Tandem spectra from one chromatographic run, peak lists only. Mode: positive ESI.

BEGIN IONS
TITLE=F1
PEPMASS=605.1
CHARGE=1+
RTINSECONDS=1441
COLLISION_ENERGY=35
425.2 13
443.1 16
485.2 7
497.2 2
515.2 6
527.3 3
545.2 5
551.2 7
569.1 32
587.2 100
END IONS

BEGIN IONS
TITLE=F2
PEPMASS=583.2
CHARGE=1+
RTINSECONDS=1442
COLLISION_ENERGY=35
445.1 5
463.1 3
475.1 3
481.2 2
511.2 5
529.1 14
547.2 73
565.1 100
END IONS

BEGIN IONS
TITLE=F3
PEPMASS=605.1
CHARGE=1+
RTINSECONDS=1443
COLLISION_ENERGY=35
425.2 13
443.2 17
467.1 2
485.1 6
497.1 3
515.2 7
527.2 2
545.1 5
551.2 7
569.2 32
587.2 100
END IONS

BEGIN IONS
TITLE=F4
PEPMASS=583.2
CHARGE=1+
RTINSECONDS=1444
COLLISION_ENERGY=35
411.2 3
445.1 7
457.1 3
463.0 5
475.1 3
511.2 3
529.2 14
547.1 75
565.1 100
END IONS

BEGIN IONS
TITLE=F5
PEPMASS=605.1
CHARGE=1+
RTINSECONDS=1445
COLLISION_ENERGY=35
425.2 12
443.2 17
467.2 2
485.1 6
497.2 3
515.2 7
527.1 3
545.2 5
551.1 6
569.2 33
587.2 100
END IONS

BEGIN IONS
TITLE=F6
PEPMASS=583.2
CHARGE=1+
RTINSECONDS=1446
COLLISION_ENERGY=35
445.2 6
457.2 3
463.0 4
475.1 4
499.1 2
511.1 5
529.1 13
547.1 76
565.1 100
END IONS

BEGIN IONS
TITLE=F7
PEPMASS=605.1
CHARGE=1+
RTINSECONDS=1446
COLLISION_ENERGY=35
425.2 13
443.1 17
467.1 2
485.1 6
497.1 2
515.2 6
527.2 3
545.1 5
551.2 6
569.1 32
587.2 100
END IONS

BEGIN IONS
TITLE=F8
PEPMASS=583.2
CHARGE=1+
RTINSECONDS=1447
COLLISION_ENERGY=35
427.2 3
445.1 6
457.2 2
463.1 3
475.0 4
511.2 5
529.1 14
547.1 79
565.1 100
END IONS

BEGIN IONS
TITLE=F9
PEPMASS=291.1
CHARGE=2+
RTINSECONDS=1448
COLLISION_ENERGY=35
123.0 98
139.1 100
147.1 8
151.0 26
165.1 48
169.0 2
273.1 21
END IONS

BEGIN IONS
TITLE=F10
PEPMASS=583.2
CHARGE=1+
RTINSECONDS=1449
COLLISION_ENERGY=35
445.1 5
457.2 3
462.9 5
499.2 3
511.0 6
529.1 12
547.1 82
565.1 100
END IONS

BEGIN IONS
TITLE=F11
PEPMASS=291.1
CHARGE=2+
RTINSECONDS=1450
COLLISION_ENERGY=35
123.1 100
139.1 99
147.1 8
151.0 27
165.1 51
169.1 3
273.0 21
END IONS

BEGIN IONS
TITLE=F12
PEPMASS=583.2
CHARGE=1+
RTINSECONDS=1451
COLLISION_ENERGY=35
411.1 3
445.1 6
457.2 2
463.1 6
469.1 2
475.1 4
499.1 2
511.1 5
529.1 15
547.1 74
565.1 100
END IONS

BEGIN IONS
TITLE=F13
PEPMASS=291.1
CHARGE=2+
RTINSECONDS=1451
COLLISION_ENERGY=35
123.1 100
139.1 97
147.1 8
151.0 25
165.1 47
169.1 2
273.1 22
END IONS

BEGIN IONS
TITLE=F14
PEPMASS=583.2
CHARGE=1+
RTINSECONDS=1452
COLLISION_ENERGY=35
411.2 3
445.1 5
457.1 3
463.0 3
475.1 3
499.3 3
511.2 7
529.1 12
547.1 68
565.1 100
END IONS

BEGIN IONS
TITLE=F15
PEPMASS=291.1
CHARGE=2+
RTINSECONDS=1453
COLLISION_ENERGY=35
123.1 100
139.0 99
147.1 8
151.0 25
165.1 46
169.1 3
273.1 21
END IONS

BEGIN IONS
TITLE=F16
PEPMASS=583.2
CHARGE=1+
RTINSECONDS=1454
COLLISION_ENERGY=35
411.1 3
445.2 6
457.2 2
463.0 6
475.1 5
480.1 2
481.1 4
499.1 3
502.0 3
511.2 6
529.1 14
547.1 74
552.5 2
565.2 100
END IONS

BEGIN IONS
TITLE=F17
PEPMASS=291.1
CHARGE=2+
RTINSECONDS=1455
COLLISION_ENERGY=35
123.0 100
139.1 100
147.1 8
151.1 28
165.1 48
169.0 3
273.1 21
END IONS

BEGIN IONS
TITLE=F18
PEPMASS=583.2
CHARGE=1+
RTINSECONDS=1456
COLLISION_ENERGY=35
379.0 10
397.3 4
406.2 5
464.0 4
481.2 11
497.2 5
498.9 12
501.8 16
502.6 8
529.2 12
546.5 5
547.2 96
565.1 100
566.2 8
END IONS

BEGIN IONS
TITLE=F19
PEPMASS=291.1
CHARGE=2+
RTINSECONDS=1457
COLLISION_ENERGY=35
123.1 100
139.1 99
147.0 8
151.1 24
165.1 47
169.1 2
273.0 20
END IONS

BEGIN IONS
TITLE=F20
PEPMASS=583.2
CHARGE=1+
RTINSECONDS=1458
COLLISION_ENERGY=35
368.3 8
396.4 8
420.3 10
445.1 6
463.1 10
492.3 8
493.3 6
501.4 10
529.1 19
547.2 58
549.7 7
565.1 100
566.5 6
574.2 7
END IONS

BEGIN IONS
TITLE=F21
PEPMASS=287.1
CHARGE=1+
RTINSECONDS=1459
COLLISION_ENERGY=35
185.1 100
END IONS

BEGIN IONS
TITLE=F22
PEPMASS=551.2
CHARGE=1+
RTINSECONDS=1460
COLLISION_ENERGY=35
287.0 20
303.3 90
344.1 17
365.3 15
375.5 30
389.2 73
429.2 18
431.3 12
437.3 15
449.2 12
469.8 14
478.5 17
508.2 12
533.2 100
END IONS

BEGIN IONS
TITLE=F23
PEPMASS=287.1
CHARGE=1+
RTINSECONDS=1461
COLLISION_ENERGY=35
185.1 100
END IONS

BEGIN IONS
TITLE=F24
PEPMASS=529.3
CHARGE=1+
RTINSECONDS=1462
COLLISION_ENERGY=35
348.7 7
367.2 8
393.0 18
397.1 12
409.1 7
427.2 14
433.4 7
444.9 10
462.8 6
469.0 8
481.2 48
485.2 45
493.2 20
511.2 100
END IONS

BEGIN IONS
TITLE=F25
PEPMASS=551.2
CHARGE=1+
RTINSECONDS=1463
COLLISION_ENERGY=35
287.2 25
302.3 20
303.2 65
347.2 34
352.9 27
375.4 26
389.2 100
394.2 20
425.1 19
447.3 18
453.6 25
505.1 33
507.5 28
533.1 67
END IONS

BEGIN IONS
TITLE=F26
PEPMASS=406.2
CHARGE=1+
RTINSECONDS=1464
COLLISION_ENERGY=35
209.1 14
225.2 34
226.2 40
243.0 6
244.0 8
259.2 32
285.1 43
286.1 100
303.2 33
304.1 36
345.7 10
360.2 6
388.3 13
390.1 6
END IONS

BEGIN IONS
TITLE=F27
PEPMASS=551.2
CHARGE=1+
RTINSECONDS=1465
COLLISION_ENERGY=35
269.3 30
287.1 37
303.0 76
313.4 19
347.1 36
375.2 45
389.4 96
449.2 23
470.0 25
491.1 39
505.2 54
507.2 37
531.2 20
533.2 100
END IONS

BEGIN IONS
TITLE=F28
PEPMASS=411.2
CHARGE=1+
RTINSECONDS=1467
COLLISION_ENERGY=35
203.1 100
231.1 12
END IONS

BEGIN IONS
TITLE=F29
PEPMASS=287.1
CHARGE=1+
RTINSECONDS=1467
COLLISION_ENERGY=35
185.1 100
END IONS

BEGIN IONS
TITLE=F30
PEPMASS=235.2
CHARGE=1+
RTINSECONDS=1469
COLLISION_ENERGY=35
86.1 100
END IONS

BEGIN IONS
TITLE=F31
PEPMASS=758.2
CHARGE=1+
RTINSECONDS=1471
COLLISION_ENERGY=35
287.1 62
288.1 13
329.2 4
397.2 4
433.3 15
449.0 100
450.1 37
559.0 4
595.0 49
596.0 15
611.0 52
612.0 30
739.1 6
740.2 4
END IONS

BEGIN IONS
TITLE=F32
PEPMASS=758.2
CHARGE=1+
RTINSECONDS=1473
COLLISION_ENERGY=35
287.1 66
288.1 10
329.2 2
415.2 3
433.1 10
434.1 3
449.1 100
450.1 29
577.1 3
595.0 40
596.1 11
610.9 49
612.0 15
739.1 4
END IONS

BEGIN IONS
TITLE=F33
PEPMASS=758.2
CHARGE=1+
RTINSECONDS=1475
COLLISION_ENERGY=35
287.1 63
288.1 4
329.1 3
397.2 3
401.1 3
433.1 11
448.4 8
449.1 100
450.1 10
474.9 2
594.9 44
596.0 5
610.9 57
612.0 6
END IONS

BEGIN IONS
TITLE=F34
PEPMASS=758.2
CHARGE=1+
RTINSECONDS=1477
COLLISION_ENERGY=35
287.1 61
288.1 4
397.1 4
401.1 8
433.1 14
447.2 6
448.3 18
449.1 100
450.1 7
594.9 57
596.1 6
611.0 64
612.0 6
739.1 5
END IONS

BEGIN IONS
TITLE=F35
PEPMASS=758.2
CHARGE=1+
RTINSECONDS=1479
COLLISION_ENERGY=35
287.1 50
288.1 16
401.1 25
433.1 12
447.2 26
448.2 47
449.1 100
450.2 31
594.2 11
595.1 53
596.1 30
610.3 16
611.0 41
612.0 25
END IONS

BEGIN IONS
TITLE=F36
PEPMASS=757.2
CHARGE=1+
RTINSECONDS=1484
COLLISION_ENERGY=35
287.2 18
330.2 5
401.2 20
415.1 6
429.1 6
447.1 100
448.2 32
449.1 26
594.2 46
595.2 27
609.1 14
610.3 9
611.0 13
739.2 7
END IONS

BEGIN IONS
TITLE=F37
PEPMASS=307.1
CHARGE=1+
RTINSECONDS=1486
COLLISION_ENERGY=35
175.1 4
203.2 3
245.3 2
261.1 26
289.0 100
END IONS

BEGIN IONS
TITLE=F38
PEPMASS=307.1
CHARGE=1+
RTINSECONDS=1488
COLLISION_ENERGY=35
175.1 4
203.2 3
245.1 3
261.1 25
289.0 100
END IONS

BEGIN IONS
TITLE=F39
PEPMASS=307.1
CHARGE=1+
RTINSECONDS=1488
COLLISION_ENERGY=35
175.2 4
203.1 4
245.2 2
261.0 24
289.0 100
END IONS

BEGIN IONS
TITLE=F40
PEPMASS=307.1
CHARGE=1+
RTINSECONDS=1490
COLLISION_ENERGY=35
175.2 4
203.2 4
261.1 25
289.0 100
END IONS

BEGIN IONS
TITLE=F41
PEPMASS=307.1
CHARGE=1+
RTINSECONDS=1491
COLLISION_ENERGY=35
175.1 4
203.1 3
245.2 2
261.1 24
289.0 100
END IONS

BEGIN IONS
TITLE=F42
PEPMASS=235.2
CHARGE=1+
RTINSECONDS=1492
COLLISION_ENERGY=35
86.1 100
END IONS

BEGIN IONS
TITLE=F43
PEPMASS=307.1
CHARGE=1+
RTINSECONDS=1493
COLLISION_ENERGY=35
175.2 4
203.2 3
245.2 3
261.1 24
289.0 100
END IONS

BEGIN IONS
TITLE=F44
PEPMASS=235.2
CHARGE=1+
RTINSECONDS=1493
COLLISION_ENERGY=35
86.1 100
END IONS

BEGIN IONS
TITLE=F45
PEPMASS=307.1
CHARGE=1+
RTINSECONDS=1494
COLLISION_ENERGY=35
175.1 4
203.2 3
245.2 2
261.1 25
289.0 100
END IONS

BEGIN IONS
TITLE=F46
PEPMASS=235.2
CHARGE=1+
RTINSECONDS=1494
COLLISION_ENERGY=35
86.1 100
END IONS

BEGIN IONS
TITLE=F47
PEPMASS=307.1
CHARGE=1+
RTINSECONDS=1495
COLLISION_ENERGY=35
175.2 4
203.2 3
245.2 2
261.0 26
289.0 100
END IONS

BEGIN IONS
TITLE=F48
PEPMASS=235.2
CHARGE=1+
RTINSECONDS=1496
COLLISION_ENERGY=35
86.1 100
END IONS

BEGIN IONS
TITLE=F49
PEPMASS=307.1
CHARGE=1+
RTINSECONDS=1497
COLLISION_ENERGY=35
175.2 4
203.2 3
245.2 2
261.1 25
289.0 100
END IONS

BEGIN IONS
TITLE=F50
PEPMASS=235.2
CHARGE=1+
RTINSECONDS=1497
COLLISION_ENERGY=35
86.1 100
END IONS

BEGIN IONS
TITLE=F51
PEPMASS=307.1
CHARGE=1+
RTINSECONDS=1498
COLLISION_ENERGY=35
175.2 4
203.2 3
245.1 3
261.1 25
289.0 100
END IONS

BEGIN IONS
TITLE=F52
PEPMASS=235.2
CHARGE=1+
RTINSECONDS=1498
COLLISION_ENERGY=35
86.1 100
END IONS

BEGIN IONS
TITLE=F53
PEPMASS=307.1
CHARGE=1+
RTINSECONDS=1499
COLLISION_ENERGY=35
175.2 4
203.1 3
245.2 2
261.1 25
289.0 100
END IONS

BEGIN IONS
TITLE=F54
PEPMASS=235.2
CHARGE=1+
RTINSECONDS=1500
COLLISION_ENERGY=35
86.1 100
END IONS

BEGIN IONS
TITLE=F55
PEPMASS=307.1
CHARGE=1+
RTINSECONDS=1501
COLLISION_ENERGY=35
175.1 5
203.1 3
245.2 2
261.1 25
289.0 100
END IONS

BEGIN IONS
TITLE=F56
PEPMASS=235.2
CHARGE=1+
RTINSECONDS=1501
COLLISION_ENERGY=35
86.1 100
END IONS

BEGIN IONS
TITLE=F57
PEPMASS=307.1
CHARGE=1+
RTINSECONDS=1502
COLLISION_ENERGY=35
175.1 4
203.1 3
245.1 2
261.2 25
289.0 100
END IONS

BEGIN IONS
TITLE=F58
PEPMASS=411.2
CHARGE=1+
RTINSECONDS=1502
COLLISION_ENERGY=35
185.2 3
203.1 4
231.2 2
249.1 100
291.2 20
321.3 6
351.2 8
393.3 3
END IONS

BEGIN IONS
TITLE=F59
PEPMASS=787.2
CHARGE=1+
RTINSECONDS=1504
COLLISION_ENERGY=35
317.1 59
359.1 3
463.2 9
479.0 100
624.9 32
640.9 51
768.1 8
769.2 5
END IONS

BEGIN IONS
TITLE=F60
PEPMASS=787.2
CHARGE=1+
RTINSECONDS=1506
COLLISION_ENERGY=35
317.1 56
359.1 3
427.2 3
463.1 8
479.0 100
624.9 31
641.0 52
768.2 3
769.1 4
END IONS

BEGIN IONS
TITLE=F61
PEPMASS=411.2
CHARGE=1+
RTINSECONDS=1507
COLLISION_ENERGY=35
185.2 6
249.1 100
291.2 14
321.3 7
351.2 6
END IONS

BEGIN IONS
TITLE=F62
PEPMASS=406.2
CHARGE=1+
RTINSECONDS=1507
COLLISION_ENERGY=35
191.1 3
209.2 5
227.2 100
387.9 3
388.7 16
END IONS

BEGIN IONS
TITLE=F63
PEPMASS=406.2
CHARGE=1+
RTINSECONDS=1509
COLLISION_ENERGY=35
191.1 3
209.1 6
227.1 100
388.1 5
388.8 13
END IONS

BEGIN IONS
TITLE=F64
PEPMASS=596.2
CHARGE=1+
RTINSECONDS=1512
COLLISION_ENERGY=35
457.2 20
458.1 35
475.1 7
476.2 12
500.2 6
512.1 12
524.2 5
529.1 7
530.1 17
542.2 10
559.1 12
560.1 29
577.1 45
578.1 100
END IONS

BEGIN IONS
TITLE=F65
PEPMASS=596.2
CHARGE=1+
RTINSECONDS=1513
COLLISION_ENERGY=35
457.1 38
458.1 30
475.2 13
476.1 9
511.1 9
512.1 10
529.1 14
530.1 15
541.1 6
542.2 8
559.1 25
560.1 25
577.1 100
578.1 86
END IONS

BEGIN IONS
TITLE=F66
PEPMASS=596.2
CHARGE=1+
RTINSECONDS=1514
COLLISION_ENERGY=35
457.2 36
458.1 23
475.2 12
476.2 7
511.2 9
512.1 7
529.1 14
530.1 10
541.1 7
542.1 6
559.2 26
560.2 17
577.1 100
578.1 63
END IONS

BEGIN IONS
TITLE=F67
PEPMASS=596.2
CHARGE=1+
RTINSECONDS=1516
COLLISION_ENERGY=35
457.2 38
458.1 36
475.2 13
476.2 12
511.2 9
512.2 13
529.1 14
530.2 17
541.1 7
542.2 9
559.2 24
560.1 29
577.1 100
578.1 99
END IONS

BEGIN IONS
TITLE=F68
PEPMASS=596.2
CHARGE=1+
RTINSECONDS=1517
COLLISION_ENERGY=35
457.1 31
458.1 35
475.2 12
476.2 12
500.2 6
511.1 8
512.1 12
529.1 11
530.2 17
542.1 10
559.2 21
560.1 29
577.1 81
578.1 100
END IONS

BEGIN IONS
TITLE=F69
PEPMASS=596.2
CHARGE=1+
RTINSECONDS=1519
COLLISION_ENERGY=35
457.1 18
458.2 37
475.2 6
476.1 12
500.2 6
512.2 11
524.2 7
529.0 6
530.1 17
542.2 8
559.2 9
560.2 30
577.1 37
578.1 100
END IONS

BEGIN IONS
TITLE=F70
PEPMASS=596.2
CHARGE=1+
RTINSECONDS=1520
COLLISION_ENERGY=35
457.1 33
458.1 35
475.2 12
476.2 11
511.2 8
512.1 12
524.2 6
529.1 11
530.2 17
542.2 10
559.1 20
560.2 30
577.1 83
578.1 100
END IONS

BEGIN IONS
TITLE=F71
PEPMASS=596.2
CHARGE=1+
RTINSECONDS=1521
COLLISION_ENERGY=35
457.1 38
458.1 29
475.2 13
476.2 9
511.1 9
512.1 10
529.1 14
530.2 14
541.1 7
542.2 8
559.2 26
560.2 25
577.1 100
578.1 85
END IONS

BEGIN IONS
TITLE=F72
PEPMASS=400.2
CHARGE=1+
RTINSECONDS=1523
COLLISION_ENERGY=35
127.0 4
145.1 11
162.9 22
216.9 7
220.8 3
241.1 6
250.8 58
259.0 46
268.2 2
277.1 12
294.9 100
346.7 4
382.2 6
382.8 15
END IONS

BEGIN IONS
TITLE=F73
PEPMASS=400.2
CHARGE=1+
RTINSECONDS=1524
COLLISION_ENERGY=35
127.1 5
145.0 10
163.0 23
216.9 6
221.0 4
241.1 6
250.3 6
251.0 50
258.9 45
277.0 14
294.9 100
346.7 5
382.2 3
382.8 17
END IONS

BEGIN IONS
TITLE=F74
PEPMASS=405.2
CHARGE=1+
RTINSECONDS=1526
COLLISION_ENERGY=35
245.1 4
273.1 100
274.4 2
275.1 25
315.1 5
317.2 3
324.1 25
333.9 2
345.1 2
352.1 3
369.9 2
387.0 3
END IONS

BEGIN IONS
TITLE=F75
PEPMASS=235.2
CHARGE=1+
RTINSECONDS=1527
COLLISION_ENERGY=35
86.1 100
END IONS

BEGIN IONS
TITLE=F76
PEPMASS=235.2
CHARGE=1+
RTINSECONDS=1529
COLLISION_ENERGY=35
86.1 100
END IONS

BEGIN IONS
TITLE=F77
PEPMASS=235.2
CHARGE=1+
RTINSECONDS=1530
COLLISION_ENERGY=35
86.1 100
END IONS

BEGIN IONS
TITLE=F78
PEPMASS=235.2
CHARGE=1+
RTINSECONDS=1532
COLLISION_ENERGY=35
86.1 100
END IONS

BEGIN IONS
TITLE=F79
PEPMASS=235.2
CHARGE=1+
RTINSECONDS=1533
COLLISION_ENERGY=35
86.1 100
END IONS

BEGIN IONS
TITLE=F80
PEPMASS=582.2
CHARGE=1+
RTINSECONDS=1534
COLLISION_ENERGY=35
443.1 8
444.1 19
462.1 8
474.1 7
486.2 5
498.2 9
515.1 4
516.2 22
527.1 4
528.1 24
545.1 7
546.1 41
563.3 26
564.1 100
END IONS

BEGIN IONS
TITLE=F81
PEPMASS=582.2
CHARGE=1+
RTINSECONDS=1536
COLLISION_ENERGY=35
426.2 4
443.2 7
444.2 23
462.2 7
474.2 5
486.2 3
492.2 3
498.2 10
516.0 21
528.1 33
546.1 52
564.1 100
END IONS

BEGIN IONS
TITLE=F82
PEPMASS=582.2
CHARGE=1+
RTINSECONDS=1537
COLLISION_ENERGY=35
426.2 7
443.1 17
444.1 37
462.2 8
474.1 5
498.3 12
515.1 5
516.1 21
527.3 11
528.1 40
545.1 14
546.1 65
563.2 31
564.1 100
END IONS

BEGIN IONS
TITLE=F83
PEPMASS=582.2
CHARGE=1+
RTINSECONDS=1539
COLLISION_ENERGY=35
426.2 6
443.1 19
444.1 41
462.2 6
497.3 5
498.2 12
515.1 6
516.1 21
527.3 13
528.1 44
545.1 20
546.1 70
563.1 28
564.1 100
END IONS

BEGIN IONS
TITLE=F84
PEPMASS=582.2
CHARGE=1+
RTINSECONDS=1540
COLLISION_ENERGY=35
426.1 9
443.1 15
444.1 49
462.2 6
492.1 5
498.2 15
515.2 4
516.2 21
527.2 6
528.1 51
545.3 14
546.1 75
563.3 20
564.1 100
END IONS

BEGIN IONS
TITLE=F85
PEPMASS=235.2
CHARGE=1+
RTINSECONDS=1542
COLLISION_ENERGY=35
86.1 100
END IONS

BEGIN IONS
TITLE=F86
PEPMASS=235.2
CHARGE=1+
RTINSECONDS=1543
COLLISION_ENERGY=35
86.1 100
END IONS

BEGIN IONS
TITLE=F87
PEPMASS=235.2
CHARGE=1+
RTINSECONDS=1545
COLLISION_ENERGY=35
86.1 100
END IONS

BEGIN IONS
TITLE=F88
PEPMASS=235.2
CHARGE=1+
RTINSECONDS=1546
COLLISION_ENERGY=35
86.1 100
END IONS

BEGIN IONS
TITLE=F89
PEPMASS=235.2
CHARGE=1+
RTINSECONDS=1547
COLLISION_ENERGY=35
86.1 100
END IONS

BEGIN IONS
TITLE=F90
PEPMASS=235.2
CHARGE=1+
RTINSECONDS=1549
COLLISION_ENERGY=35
86.1 100
END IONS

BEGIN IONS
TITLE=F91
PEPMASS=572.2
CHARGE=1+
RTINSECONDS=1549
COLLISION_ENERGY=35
231.1 100
255.1 4
273.2 6
297.2 15
321.3 5
339.1 6
357.1 9
375.1 6
393.1 38
542.5 3
554.4 3
END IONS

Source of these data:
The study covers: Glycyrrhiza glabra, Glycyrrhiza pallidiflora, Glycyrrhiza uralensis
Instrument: LTQ-FT (Thermo Fisher Scientific)
Run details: tissue: leaf; isolate: KDRI2022_SE34_GG0001; organism: Glycyrrhiza glabra
Title: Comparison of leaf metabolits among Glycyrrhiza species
